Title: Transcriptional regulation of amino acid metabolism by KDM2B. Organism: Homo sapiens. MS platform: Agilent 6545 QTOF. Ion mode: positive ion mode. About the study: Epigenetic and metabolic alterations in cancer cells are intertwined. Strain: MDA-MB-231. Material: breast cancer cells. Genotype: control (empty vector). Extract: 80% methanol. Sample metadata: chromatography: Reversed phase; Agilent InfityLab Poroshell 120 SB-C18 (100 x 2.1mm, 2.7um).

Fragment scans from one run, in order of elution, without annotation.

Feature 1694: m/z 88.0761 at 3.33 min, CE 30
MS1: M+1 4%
strong (>30%): 88.0762
medium (5-30%): 70.0662
weak (<5%): 72.9986

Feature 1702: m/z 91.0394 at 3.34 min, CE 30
strong (>30%): 72.0817
medium (5-30%): 72.9379 73.0846
weak (<5%): 55.9354 70.0657 75.9722

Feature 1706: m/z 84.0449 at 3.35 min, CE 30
strong (>30%): 84.0454
medium (5-30%): 56.0503
weak (<5%): 55.0551 71.9524

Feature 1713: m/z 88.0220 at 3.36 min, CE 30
strong (>30%): 70.0662
medium (5-30%): 69.0706 72.9988
weak (<5%): 56.0506

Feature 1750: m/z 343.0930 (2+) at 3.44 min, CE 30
strong (>30%): 84.0447 116.0710 130.0495
medium (5-30%): 52.8232 60.6409 70.0657 71.4177 76.0400 91.9843 100.1064 114.4050 142.0500 177.0327 181.0982 209.0910 211.0203 231.0446 233.2013 235.0223 243.0441 249.0542 250.8796 251.0681 269.1415 277.0289 308.5257 380.1131
weak (<5%): 113.3412

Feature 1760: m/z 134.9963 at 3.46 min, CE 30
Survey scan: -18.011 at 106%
strong (>30%): 84.9607 107.0498
medium (5-30%): 55.0753 104.9491

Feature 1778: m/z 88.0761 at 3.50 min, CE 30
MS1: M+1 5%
strong (>30%): 88.0762
medium (5-30%): 70.0662
weak (<5%): 56.0502 68.0504 69.0707 72.0452 72.9988

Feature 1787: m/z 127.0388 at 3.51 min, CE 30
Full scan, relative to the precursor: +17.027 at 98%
strong (>30%): 127.0391
medium (5-30%): 55.9060 71.0499 81.0340 82.0663 83.0862 84.0820 100.0760 109.0290 110.0610 114.8543

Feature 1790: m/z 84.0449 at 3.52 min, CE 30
strong (>30%): 84.0454
medium (5-30%): 56.0503
weak (<5%): 55.0552 71.9530

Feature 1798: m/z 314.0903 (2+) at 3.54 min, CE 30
strong (>30%): 84.0453 90.0556 130.0508 231.0443
medium (5-30%): 70.3754 76.0400 91.0551 97.7282 140.0167 144.0655 145.0612 149.0232 171.1132 177.0327 179.0493 191.0482 193.0653 213.1234 223.0224 235.0189 243.0441 249.0355 255.1932 257.0789 271.0952 308.0945 322.1060 369.0915

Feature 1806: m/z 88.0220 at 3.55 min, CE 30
strong (>30%): 70.0662
medium (5-30%): 69.0707 72.9987
weak (<5%): 56.0502

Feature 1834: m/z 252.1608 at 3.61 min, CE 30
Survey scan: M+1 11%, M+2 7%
strong (>30%): 98.9845 148.0428 197.1174
medium (5-30%): 57.0709 58.0663
